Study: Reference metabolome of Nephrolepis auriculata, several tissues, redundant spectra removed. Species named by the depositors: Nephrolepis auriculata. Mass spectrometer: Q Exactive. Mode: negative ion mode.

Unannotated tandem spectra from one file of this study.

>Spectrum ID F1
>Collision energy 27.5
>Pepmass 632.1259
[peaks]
93.0347  23
109.0297  3
116.0507  2
118.9985  3
119.0504  9
131.0505  8
133.0664  6
145.0296  5
147.0454  16
149.0609  6
159.0454  8
160.0405  96
161.0443  4
175.0402  2
177.0558  100
178.0594  4
204.0301  5
265.0353  7
366.0830  45
367.0855  3

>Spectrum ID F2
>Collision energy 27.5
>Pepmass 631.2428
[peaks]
99.9259  12
116.9287  100
117.0195  4
117.9287  5

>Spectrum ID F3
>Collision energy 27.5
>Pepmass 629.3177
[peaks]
59.0138  4
60.9930  16
61.9883  2
87.0088  2
88.0040  12
88.9881  100
89.0244  57
112.9857  4
122.8941  4
148.9098  8
322.9630  3
324.9786  9
342.9901  2

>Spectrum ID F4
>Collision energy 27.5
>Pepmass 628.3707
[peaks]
61.9884  100
199.1699  15
223.1703  4
247.1714  7
265.1807  4
565.3744  31
566.3755  4

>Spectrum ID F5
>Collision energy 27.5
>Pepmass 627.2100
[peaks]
61.9883  1
110.0261  1
121.0290  1
200.9530  1
248.7211  1
265.1484  1
387.3377  1
452.1497  4
481.1493  8
493.1550  1
495.1672  18
496.1700  4
507.1642  1
508.1760  2
509.1851  1
511.3463  1
512.1348  2
523.1865  1
526.1533  1
533.1852  1
535.1652  1
536.1685  1
540.1660  2
551.1933  43
552.1949  8
572.1554  3
586.1707  2
595.1829  10
596.1917  1
627.2099  100

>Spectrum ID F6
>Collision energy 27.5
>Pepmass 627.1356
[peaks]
109.0296  6
121.0295  2
135.0453  24
151.0038  7
161.0240  2
163.0036  2
177.0195  4
178.9987  4
189.0199  2
227.0354  2
243.0298  7
253.0512  4
254.0234  2
255.0300  10
269.0449  3
271.0250  31
272.0302  2
281.0451  3
283.0250  5
297.0405  4
300.0277  52
301.0352  33
310.0494  4
311.0559  3
326.0431  13
327.0504  8
447.0934  100
448.0969  11
463.0891  8
473.1089  26
474.1127  2
627.1317  3

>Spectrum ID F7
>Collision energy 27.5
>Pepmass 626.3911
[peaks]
61.9883  100

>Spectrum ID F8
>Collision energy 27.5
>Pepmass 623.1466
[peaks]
109.0296  100
110.0331  2
149.0612  2
161.0245  5
191.0350  2
193.0506  11
237.0403  3
281.0305  5

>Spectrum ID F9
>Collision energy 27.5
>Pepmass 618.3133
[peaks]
61.9884  100
383.2239  3
401.2300  4

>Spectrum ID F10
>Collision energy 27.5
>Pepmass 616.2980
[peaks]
61.9883  100

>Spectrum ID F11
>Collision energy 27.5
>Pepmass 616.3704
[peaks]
61.9883  100
255.2318  3
553.3739  5

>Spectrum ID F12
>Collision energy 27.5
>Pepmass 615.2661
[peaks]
72.9931  13
75.0088  2
119.0505  6
121.0295  2
135.0450  5
147.0453  17
161.0242  4
163.0404  3
177.0561  6
191.0351  49
192.0387  2
209.0456  100
210.0488  3

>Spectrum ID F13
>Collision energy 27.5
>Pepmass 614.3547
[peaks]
61.9883  100
69.9067  3
69.9107  8
199.1702  11
209.1548  3
233.1543  6
251.1649  5
295.1553  2
369.1917  3
551.3599  28
552.3616  3

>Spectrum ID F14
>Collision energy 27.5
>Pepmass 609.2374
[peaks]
61.9884  23
78.9591  7
99.9258  15
116.9288  100
118.8999  6
134.0055  3
229.1812  8
243.0304  4
255.0288  4
271.0244  11
296.7669  3
300.0269  17
301.0346  10
428.0228  3

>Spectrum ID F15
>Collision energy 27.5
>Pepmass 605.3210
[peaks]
61.9883  100

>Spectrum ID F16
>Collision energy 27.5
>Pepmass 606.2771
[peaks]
59.0138  3
61.9883  100

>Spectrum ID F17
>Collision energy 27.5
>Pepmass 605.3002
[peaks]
59.0139  4
61.9883  3
71.0139  3
78.9860  2
79.9574  76
80.9652  24
94.9809  5
96.9603  2
111.9476  2
122.9760  2
125.0243  2
134.9758  2
136.9914  3
148.9912  3
152.9864  4
164.9862  5
179.0018  2
182.9965  2
197.0125  2
206.9972  3
225.0075  12
241.0025  7
243.0179  5
315.0389  4
361.1076  3
503.1736  2
605.3005  100

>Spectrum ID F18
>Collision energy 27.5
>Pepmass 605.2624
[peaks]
59.0137  3
129.0558  2
136.0770  5
138.0926  4
148.0405  9
149.0480  3
150.0563  8
160.0405  3
161.0482  5
172.0529  3
173.0480  5
173.0610  5
174.0431  5
174.0562  9
190.0742  3
199.0773  4
200.0701  3
201.0945  5
202.0873  6
214.0874  4
232.0854  4
242.0820  8
243.0903  7
244.0985  16
256.0981  3
287.1403  4
312.1353  4
339.1734  3
370.1772  8
381.1821  100
382.1846  11
424.1873  5
442.1984  18
475.1986  4
587.2524  3
605.2611  9

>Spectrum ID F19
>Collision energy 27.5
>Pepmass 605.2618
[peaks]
59.0138  3
129.0557  2
136.0766  4
138.0925  3
148.0407  7
149.0478  2
150.0562  5
160.0404  2
161.0486  3
172.0530  2
173.0481  4
173.0609  5
174.0429  4
174.0562  7
199.0763  4
200.0717  2
201.0789  3
201.0953  4
202.0873  7
214.0871  4
216.1031  2
242.0823  8
243.0909  6
244.0984  12
256.0986  3
287.1392  4
312.1368  3
339.1716  2
370.1765  7
381.1820  100
382.1837  11
424.1883  5
442.1983  15
475.1996  3
587.2509  2
605.2615  6

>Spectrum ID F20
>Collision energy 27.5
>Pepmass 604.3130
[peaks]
59.0138  2
61.9883  100
119.0506  2

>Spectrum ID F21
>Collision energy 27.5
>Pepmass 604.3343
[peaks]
61.9883  100

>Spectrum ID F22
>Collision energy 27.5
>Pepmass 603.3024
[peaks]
59.0137  5
60.9932  17
78.9591  3
87.0088  5
88.0043  19
88.0088  3
88.0406  4
88.9882  100
89.0245  96
148.9094  12
303.2343  4
304.2354  4
319.8853  3
324.9799  4
348.2154  3
529.3154  6
596.5274  4

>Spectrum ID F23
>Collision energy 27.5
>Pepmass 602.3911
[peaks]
61.9883  100
70.0347  3

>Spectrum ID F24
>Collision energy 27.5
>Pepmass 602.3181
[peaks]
61.9883  100
80.9652  4

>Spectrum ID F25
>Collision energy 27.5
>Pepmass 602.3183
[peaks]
61.9883  100

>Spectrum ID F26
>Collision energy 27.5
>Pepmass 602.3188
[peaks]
61.9883  100
80.9652  4

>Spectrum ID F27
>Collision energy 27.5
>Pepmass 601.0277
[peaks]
59.0139  100
61.9885  2
115.0252  7
117.0045  8
132.9821  2
157.0359  2
159.0151  75
160.0163  4
174.9926  16
176.9813  10
201.0257  26
217.0031  51
259.0176  3
274.9955  3
301.0268  62
302.0288  7
317.0045  42
318.0072  3
359.0150  19
360.0173  2
459.0164  15
498.9965  2
541.0061  38
542.0066  8

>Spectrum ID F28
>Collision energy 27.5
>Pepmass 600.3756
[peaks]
61.9884  100
69.9672  4

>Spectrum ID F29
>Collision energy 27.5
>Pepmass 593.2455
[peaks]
59.0139  12
60.9932  18
61.9883  2
88.9881  100
145.0300  5
159.0452  2
187.0409  2
211.0386  2
211.0758  2
227.0355  14
229.0508  3
255.0302  21
256.0360  3
257.0461  3
284.0328  28
285.0404  42
286.0456  3
371.1145  3
429.0947  2
431.2592  2

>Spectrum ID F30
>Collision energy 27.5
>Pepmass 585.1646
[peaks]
59.0138  3
96.9603  3
98.9560  2
99.9259  17
115.9209  27
116.9287  100
117.9290  4
184.9184  2
253.0973  2
268.1214  2
269.1295  4
462.2043  5
481.1532  6
499.1628  3
541.1756  5
585.1660  14
